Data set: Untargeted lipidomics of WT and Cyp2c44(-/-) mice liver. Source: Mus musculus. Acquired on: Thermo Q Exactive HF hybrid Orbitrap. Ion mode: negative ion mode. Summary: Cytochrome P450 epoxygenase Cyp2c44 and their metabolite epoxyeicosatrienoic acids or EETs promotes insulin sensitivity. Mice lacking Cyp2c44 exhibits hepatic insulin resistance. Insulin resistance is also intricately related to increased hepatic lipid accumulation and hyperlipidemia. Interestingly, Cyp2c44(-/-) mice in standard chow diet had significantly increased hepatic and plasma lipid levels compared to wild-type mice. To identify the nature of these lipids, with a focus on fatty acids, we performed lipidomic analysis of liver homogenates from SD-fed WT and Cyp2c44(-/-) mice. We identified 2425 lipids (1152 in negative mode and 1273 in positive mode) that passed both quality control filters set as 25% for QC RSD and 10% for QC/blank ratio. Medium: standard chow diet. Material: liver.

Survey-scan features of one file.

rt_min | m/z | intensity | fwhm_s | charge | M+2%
7.68 | 299.1873 | 2.8e5 | 6 | - | -
7.68 | 285.1348 | 2.8e5 | 6 | - | -
7.68 | 423.3852 | 2.8e5 | 17 | - | -
7.68 | 289.0936 | 2.7e5 | 6 | - | -
7.68 | 445.2089 | 2.7e5 | 7 | - | -
7.68 | 293.1795 | 2.7e5 | 4 | - | -
7.68 | 245.0670 | 2.7e5 | 6 | - | -
7.68 | 343.1771 | 2.7e5 | 5 | - | -
7.68 | 693.6037 | 2.6e5 | 6 | - | -
7.68 | 261.0981 | 2.6e5 | 6 | - | -
7.68 | 737.6306 | 2.6e5 | 11 | - | -
7.68 | 303.1458 | 2.6e5 | 8 | - | -
7.68 | 681.5671 | 2.5e5 | 6 | - | -
7.68 | 763.6104 | 2.5e5 | 6 | - | -
7.68 | 711.5776 | 2.5e5 | 6 | - | -
7.68 | 725.5934 | 2.4e5 | 6 | - | -
7.68 | 229.0720 | 2.4e5 | 6 | - | -
7.68 | 841.5442 | 2.4e5 | 10 | - | -
7.68 | 749.6308 | 2.3e5 | 7 | - | -
7.68 | 721.5990 | 2.3e5 | 7 | - | -
7.68 | 473.2830 | 2.3e5 | 10 | - | -
7.68 | 217.1083 | 2.2e5 | 40 | - | -
7.68 | 779.6407 | 2.2e5 | 6 | - | -
7.68 | 598.4517 | 2.1e5 | 5 | - | -
7.68 | 661.5780 | 2.1e5 | 8 | - | -
7.68 | 469.3907 | 2.0e5 | 9 | - | -
7.68 | 605.5120 | 1.9e5 | 12 | - | -
7.68 | 257.0672 | 1.9e5 | 7 | - | -
7.68 | 807.6361 | 1.8e5 | 13 | - | -
7.68 | 733.5999 | 1.8e5 | 8 | - | -
7.70 | 894.5872 | 9.7e5 | 8 | - | -
7.70 | 791.4878 | 7.4e5 | 5 | - | -
7.70 | 619.4213 | 6.6e5 | 7 | - | -
7.70 | 820.5685 | 6.0e5 | 6 | 1 | -
7.70 | 738.4723 | 6.0e5 | 4 | - | -
7.70 | 635.4519 | 5.9e5 | 12 | - | -
7.70 | 581.5154 | 5.7e5 | 5 | - | -
7.70 | 800.5452 | 5.3e5 | 7 | 1 | -
7.70 | 950.6362 | 4.9e5 | 6 | - | -
7.70 | 873.5138 | 4.3e5 | 11 | - | -
7.70 | 628.4616 | 3.0e5 | 5 | - | -
7.70 | 515.4246 | 2.8e5 | 6 | - | -
7.70 | 837.5165 | 2.5e5 | 8 | - | -
7.70 | 677.4642 | 1.4e5 | 15 | - | -
7.72 | 397.3693 | 1.2e6 | 15 | 1 | -
7.72 | 563.4351 | 6.9e5 | 5 | - | -
7.72 | 831.5208 | 2.4e5 | 4 | - | -
7.73 | 887.5334 | 1.2e6 | 5 | 1 | -
7.73 | 689.4042 | 1.1e6 | 3 | - | -
7.73 | 716.4281 | 6.5e5 | 8 | - | -
7.73 | 861.5158 | 3.5e5 | 4 | - | -
7.73 | 623.5601 | 2.6e5 | 11 | - | -
7.73 | 309.2080 | 1.3e5 | 12 | - | -
7.73 | 215.1290 | 1.2e5 | 25 | - | -
7.75 | 923.5071 | 1.2e6 | 5 | 1 | -
7.75 | 899.5296 | 9.4e5 | 5 | 1 | -
7.75 | 717.5215 | 2.6e5 | 5 | - | -
7.75 | 697.4173 | 2.2e5 | 11 | - | -
7.75 | 709.4544 | 1.9e5 | 7 | - | -
7.75 | 834.5316 | 1.6e5 | 8 | - | -
7.75 | 329.2496 | 1.1e5 | 26 | - | -
7.77 | 586.4516 | 1.3e6 | 7 | 1 | -
7.77 | 767.4875 | 7.8e5 | 6 | - | -
7.77 | 788.4884 | 4.0e5 | 9 | - | -
7.77 | 672.4494 | 3.0e5 | 3 | - | -
7.77 | 409.3120 | 2.4e5 | 4 | - | -
7.77 | 604.1900 | 2.3e5 | 8 | - | -
7.77 | 817.5458 | 1.6e5 | 7 | - | -
7.77 | 889.6016 | 1.6e5 | 8 | - | -
7.77 | 896.5987 | 1.4e5 | 22 | - | -
7.79 | 858.5527 | 1.0e6 | 3 | 1 | -
7.79 | 648.4883 | 8.2e5 | 4 | - | -
7.79 | 776.4995 | 7.1e5 | 3 | - | -
7.79 | 746.4994 | 6.1e5 | 3 | - | -
7.79 | 886.5838 | 5.1e5 | 10 | 1 | -
7.79 | 582.3932 | 5.0e5 | 6 | - | -
7.79 | 587.4318 | 3.6e5 | 6 | - | -
7.79 | 679.5881 | 3.5e5 | 14 | - | -
7.79 | 940.5344 | 2.6e5 | 6 | - | -
7.79 | 623.4088 | 1.9e5 | 7 | - | -
7.81 | 870.5870 | 8.7e5 | 13 | 1 | -
7.81 | 774.5297 | 4.7e5 | 9 | 1 | 14
7.81 | 829.4879 | 4.6e5 | 4 | - | -
7.81 | 648.4488 | 4.6e5 | 4 | - | -
7.81 | 575.5051 | 4.3e5 | 4 | - | -
7.81 | 884.5644 | 3.4e5 | 4 | - | -
7.81 | 301.2391 | 2.4e5 | 10 | - | -
7.81 | 557.4580 | 1.7e5 | 17 | - | -
7.81 | 730.5027 | 1.6e5 | 11 | 1 | -
7.81 | 223.1342 | 1.4e5 | 35 | - | -
7.81 | 495.4791 | 1.2e5 | 9 | - | -
7.81 | 225.1135 | 1.0e5 | 27 | - | -
7.83 | 938.5931 | 9.5e5 | 4 | 1 | -
7.83 | 797.5193 | 8.1e5 | 7 | - | -
7.83 | 493.4634 | 5.7e5 | 6 | 1 | -
7.83 | 630.4773 | 4.8e5 | 7 | 1 | -
7.83 | 850.5229 | 4.6e5 | 4 | - | -
7.83 | 311.2236 | 4.1e5 | 13 | 1 | -
7.83 | 810.5332 | 2.5e5 | 3 | - | -
7.83 | 325.2392 | 1.3e5 | 30 | - | -
